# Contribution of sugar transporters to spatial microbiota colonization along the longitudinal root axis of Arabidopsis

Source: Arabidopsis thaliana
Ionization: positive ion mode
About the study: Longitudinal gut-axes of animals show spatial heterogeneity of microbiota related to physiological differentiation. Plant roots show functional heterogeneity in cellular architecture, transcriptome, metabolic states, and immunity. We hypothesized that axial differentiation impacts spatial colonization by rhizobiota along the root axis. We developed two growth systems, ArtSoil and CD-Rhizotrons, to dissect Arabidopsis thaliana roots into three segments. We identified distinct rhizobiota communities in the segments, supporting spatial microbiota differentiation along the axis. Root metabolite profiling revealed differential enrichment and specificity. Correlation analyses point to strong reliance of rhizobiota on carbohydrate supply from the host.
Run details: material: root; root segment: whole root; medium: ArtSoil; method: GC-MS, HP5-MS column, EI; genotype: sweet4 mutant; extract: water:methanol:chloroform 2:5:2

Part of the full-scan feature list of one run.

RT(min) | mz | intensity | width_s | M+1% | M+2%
14.75 | 174.1 | 1.3e4 | 2 | - | -
14.75 | 358.2 | 1.2e4 | 2 | - | -
14.75 | 390.2 | 1.2e4 | 2 | 35 | 20
14.75 | 331.1 | 1.2e4 | 2 | - | -
14.75 | 169.1 | 1.1e4 | 2 | - | -
14.75 | 345.2 | 1.1e4 | 2 | - | -
14.75 | 260.1 | 1.1e4 | 2 | - | -
14.75 | 228.1 | 1.1e4 | 2 | - | -
14.75 | 330.1 | 9.2e3 | 2 | - | -
14.75 | 188.1 | 8.8e3 | 3 | - | -
14.75 | 82.0 | 8.7e3 | 2 | - | -
14.75 | 259.1 | 8.6e3 | 2 | - | -
14.75 | 187.0 | 8.4e3 | 2 | - | -
14.75 | 209.1 | 8.2e3 | 2 | - | -
14.75 | 334.2 | 7.8e3 | 2 | - | -
14.75 | 240.1 | 7.7e3 | 2 | - | -
14.75 | 200.0 | 7.6e3 | 2 | - | -
14.75 | 336.1 | 7.5e3 | 2 | 34 | 17
14.75 | 317.1 | 7.2e3 | 2 | - | -
14.75 | 248.1 | 6.7e3 | 2 | - | -
14.75 | 261.1 | 6.7e3 | 2 | - | -
14.75 | 141.1 | 6.6e3 | 2 | - | -
14.75 | 303.1 | 6.2e3 | 2 | - | -
14.75 | 389.2 | 6.0e3 | 2 | - | -
14.75 | 290.1 | 6.0e3 | 2 | - | -
14.75 | 271.1 | 5.9e3 | 2 | - | -
14.75 | 84.0 | 5.7e3 | 3 | - | -
14.75 | 342.1 | 5.7e3 | 2 | - | -
14.75 | 85.0 | 5.6e3 | 3 | - | -
14.75 | 286.1 | 5.0e3 | 2 | - | -
14.75 | 422.2 | 4.8e3 | 2 | - | -
14.75 | 198.0 | 4.8e3 | 2 | - | -
14.75 | 152.0 | 4.5e3 | 2 | - | -
14.75 | 393.2 | 4.4e3 | 2 | - | -
14.75 | 154.0 | 4.1e3 | 2 | - | -
14.75 | 254.1 | 3.9e3 | 2 | - | -
14.75 | 272.1 | 3.7e3 | 2 | - | -
14.75 | 434.2 | 3.6e3 | 2 | - | -
14.75 | 420.2 | 3.6e3 | 2 | - | -
14.75 | 111.0 | 3.4e3 | 3 | - | -
14.75 | 258.1 | 3.2e3 | 3 | - | -
14.75 | 98.0 | 3.1e3 | 3 | - | -
14.75 | 314.1 | 3.0e3 | 2 | - | -
14.75 | 315.1 | 2.9e3 | 2 | - | -
14.75 | 80.0 | 2.8e3 | 4 | - | -
14.75 | 289.1 | 2.7e3 | 2 | - | -
14.75 | 450.2 | 2.6e3 | 2 | - | -
14.75 | 348.1 | 2.5e3 | 2 | - | -
14.75 | 68.0 | 2.4e3 | 3 | - | -
14.75 | 153.0 | 2.2e3 | 3 | - | -
14.75 | 381.1 | 2.2e3 | 2 | - | -
14.75 | 394.2 | 2.1e3 | 2 | - | -
14.75 | 227.0 | 2.0e3 | 5 | - | -
14.75 | 408.1 | 2.0e3 | 2 | - | -
14.76 | 242.1 | 1.1e4 | 2 | - | -
14.76 | 448.2 | 8.5e3 | 2 | 45 | -
14.76 | 170.1 | 7.2e3 | 2 | - | -
14.76 | 554.3 | 6.1e3 | 2 | 43 | -
14.76 | 176.0 | 5.9e3 | 2 | - | -
14.76 | 241.1 | 5.6e3 | 2 | - | -
14.76 | 346.1 | 5.3e3 | 2 | - | -
14.76 | 523.3 | 3.6e3 | 2 | - | -
14.76 | 351.1 | 2.9e3 | 2 | - | -
14.76 | 363.2 | 2.8e3 | 2 | - | -
14.76 | 288.1 | 2.8e3 | 2 | - | -
14.76 | 182.0 | 2.7e3 | 2 | - | -
14.76 | 199.1 | 2.5e3 | 2 | - | -
14.76 | 405.1 | 2.2e3 | 2 | - | -
14.76 | 421.2 | 2.2e3 | 2 | - | -
14.76 | 435.2 | 2.1e3 | 2 | 47 | -
14.76 | 524.3 | 2.1e3 | 2 | 50 | 29
14.76 | 138.0 | 1.9e3 | 2 | - | -
14.80 | 317.2 | 1.3e4 | 2 | 33 | -
14.80 | 156.1 | 1.2e4 | 2 | - | -
14.80 | 200.1 | 2.6e3 | 2 | - | -
14.81 | 140.0 | 3.8e3 | 2 | - | -
14.81 | 188.1 | 4.2e3 | 2 | - | -
14.81 | 518.3 | 2.7e3 | 2 | 51 | 29
14.81 | 273.1 | 3.1e3 | 2 | - | -
14.82 | 185.0 | 2.0e3 | 3 | - | -
14.82 | 154.1 | 1.1e4 | 2 | - | -
14.82 | 303.1 | 6.3e3 | 2 | 29 | -
14.82 | 254.1 | 4.0e3 | 2 | - | -
14.83 | 406.1 | 2.5e3 | 2 | 32 | 22
14.88 | 299.2 | 7.9e3 | 2 | - | -
14.88 | 132.0 | 4.8e3 | 4 | - | -
14.90 | 228.1 | 3.4e3 | 2 | - | -
14.90 | 293.1 | 5.9e3 | 2 | - | -
14.90 | 210.1 | 5.7e3 | 2 | 22 | 19
14.90 | 324.2 | 3.5e3 | 2 | 23 | 15
14.90 | 96.0 | 2.4e3 | 3 | - | -
14.90 | 294.1 | 2.4e3 | 2 | - | -
14.90 | 113.0 | 2.8e3 | 3 | - | -
14.90 | 265.0 | 2.6e3 | 2 | - | -
14.90 | 99.0 | 2.5e3 | 3 | - | -
14.90 | 209.0 | 2.3e3 | 2 | - | -
14.90 | 106.0 | 2.3e3 | 3 | - | -
14.90 | 171.0 | 2.1e3 | 3 | - | -
14.91 | 130.0 | 1.4e4 | 2 | - | -
14.91 | 231.1 | 1.2e4 | 2 | - | -
14.91 | 100.0 | 1.2e4 | 2 | - | -
14.91 | 234.1 | 1.1e4 | 2 | - | -
14.91 | 268.1 | 8.1e3 | 2 | - | -
14.91 | 278.1 | 7.7e3 | 2 | - | -
14.91 | 169.0 | 5.8e3 | 2 | - | -
14.91 | 246.1 | 5.8e3 | 2 | - | -
14.91 | 83.1 | 5.0e3 | 2 | - | -
14.91 | 273.1 | 4.7e3 | 2 | - | -
14.91 | 232.1 | 4.5e3 | 2 | - | -
14.91 | 145.0 | 4.3e3 | 3 | - | -
14.91 | 275.1 | 3.5e3 | 2 | - | -
14.91 | 344.1 | 3.4e3 | 2 | - | -
14.91 | 374.1 | 3.2e3 | 2 | 38 | -
14.91 | 259.1 | 3.0e3 | 2 | - | -
14.91 | 128.0 | 2.9e3 | 3 | - | -
14.91 | 114.0 | 2.8e3 | 2 | - | -
14.91 | 342.1 | 2.8e3 | 2 | - | -
14.91 | 142.0 | 2.7e3 | 3 | - | -
14.91 | 178.0 | 2.4e3 | 2 | - | -
14.91 | 88.0 | 2.4e3 | 2 | - | -
14.91 | 260.1 | 2.2e3 | 2 | - | -
14.91 | 464.2 | 2.0e3 | 2 | - | -
14.91 | 156.0 | 1.9e3 | 3 | - | -
14.91 | 201.1 | 1.7e4 | 2 | - | -
14.91 | 230.1 | 1.7e4 | 2 | - | -
14.91 | 235.1 | 1.6e4 | 2 | 22 | 12
14.91 | 163.1 | 1.2e4 | 2 | 19 | 11
14.91 | 221.1 | 1.2e4 | 2 | 25 | 15
14.91 | 190.0 | 1.1e4 | 2 | - | -
14.91 | 177.1 | 1.0e4 | 2 | - | -
14.91 | 214.1 | 9.5e3 | 2 | - | -
14.91 | 143.0 | 9.2e3 | 2 | - | -
14.91 | 101.0 | 9.0e3 | 2 | - | -
14.91 | 306.1 | 7.9e3 | 2 | - | -
14.91 | 203.1 | 7.8e3 | 2 | - | -
14.91 | 274.1 | 7.2e3 | 2 | - | -
14.91 | 186.1 | 7.1e3 | 2 | - | -
14.91 | 175.0 | 6.7e3 | 2 | - | -
14.91 | 172.1 | 6.6e3 | 2 | - | -
14.91 | 300.1 | 6.5e3 | 2 | 29 | -
14.91 | 337.1 | 6.3e3 | 2 | 31 | 21
14.91 | 173.1 | 6.1e3 | 2 | - | -
14.91 | 102.0 | 5.9e3 | 2 | - | -
14.91 | 243.1 | 5.8e3 | 3 | - | -
14.91 | 245.1 | 5.7e3 | 2 | - | -
14.91 | 242.1 | 5.4e3 | 2 | - | -
14.91 | 244.1 | 5.0e3 | 2 | - | -
14.91 | 269.1 | 4.6e3 | 2 | - | -
14.91 | 116.1 | 4.6e3 | 2 | - | -
14.91 | 247.1 | 4.5e3 | 2 | - | -
14.91 | 215.1 | 4.4e3 | 2 | - | -
14.91 | 216.1 | 4.3e3 | 2 | - | -
14.91 | 279.1 | 4.1e3 | 2 | - | -
14.91 | 365.2 | 3.9e3 | 2 | 36 | 17
14.91 | 332.1 | 3.7e3 | 2 | - | -
14.91 | 115.0 | 3.6e3 | 3 | - | -
14.91 | 188.1 | 3.5e3 | 2 | - | -
14.91 | 347.1 | 3.2e3 | 2 | - | -
14.91 | 304.1 | 3.1e3 | 2 | - | -
14.91 | 270.1 | 3.1e3 | 2 | 31 | -
14.91 | 187.0 | 3.1e3 | 2 | - | -
14.91 | 331.1 | 3.0e3 | 2 | - | -
14.91 | 97.0 | 2.7e3 | 3 | - | -
14.91 | 333.1 | 2.6e3 | 2 | - | -
14.91 | 144.0 | 2.2e3 | 2 | - | -
14.91 | 364.1 | 2.0e3 | 2 | - | -
14.91 | 196.0 | 2.0e3 | 2 | - | -
14.91 | 376.2 | 7.8e3 | 2 | 34 | 15
14.91 | 302.1 | 3.4e3 | 2 | - | -
14.91 | 262.1 | 3.4e3 | 2 | - | -
14.91 | 174.0 | 2.9e3 | 2 | - | -
14.93 | 202.1 | 1.0e4 | 2 | - | -
14.93 | 328.1 | 4.7e3 | 2 | 32 | -
14.95 | 280.1 | 3.2e3 | 2 | - | -
14.95 | 179.0 | 2.1e3 | 2 | - | -
14.95 | 281.0 | 2.1e3 | 3 | - | -
14.97 | 245.0 | 2.1e3 | 2 | - | -
14.97 | 299.2 | 2.0e3 | 2 | - | -
15.01 | 205.1 | 7.5e3 | 2 | 22 | -
15.01 | 244.1 | 6.2e3 | 2 | - | -
15.02 | 319.1 | 4.8e3 | 2 | 35 | 15
15.07 | 188.0 | 2.5e3 | 3 | - | -
15.08 | 143.0 | 2.3e3 | 4 | - | -
15.08 | 319.1 | 3.9e3 | 2 | - | -
15.08 | 160.0 | 3.5e3 | 2 | - | -
15.09 | 333.1 | 8.2e3 | 2 | 37 | -
15.09 | 205.1 | 6.3e3 | 3 | - | -
15.10 | 332.1 | 1.4e4 | 2 | - | -
15.10 | 359.0 | 2.2e3 | 2 | - | -
15.13 | 341.0 | 5.9e3 | 2 | 35 | -
15.13 | 281.0 | 1.6e4 | 2 | 29 | 20
15.13 | 221.1 | 1.1e4 | 2 | - | -
15.13 | 503.2 | 7.1e3 | 2 | - | -
15.13 | 222.0 | 3.0e3 | 2 | - | -
15.13 | 295.0 | 2.2e3 | 2 | 34 | 26
15.13 | 266.9 | 1.9e3 | 2 | - | -
15.13 | 355.1 | 7.4e3 | 2 | 37 | 29
15.13 | 429.1 | 7.4e3 | 2 | 40 | -
15.13 | 504.1 | 4.0e3 | 2 | - | -
15.13 | 415.0 | 3.6e3 | 2 | 37 | 29
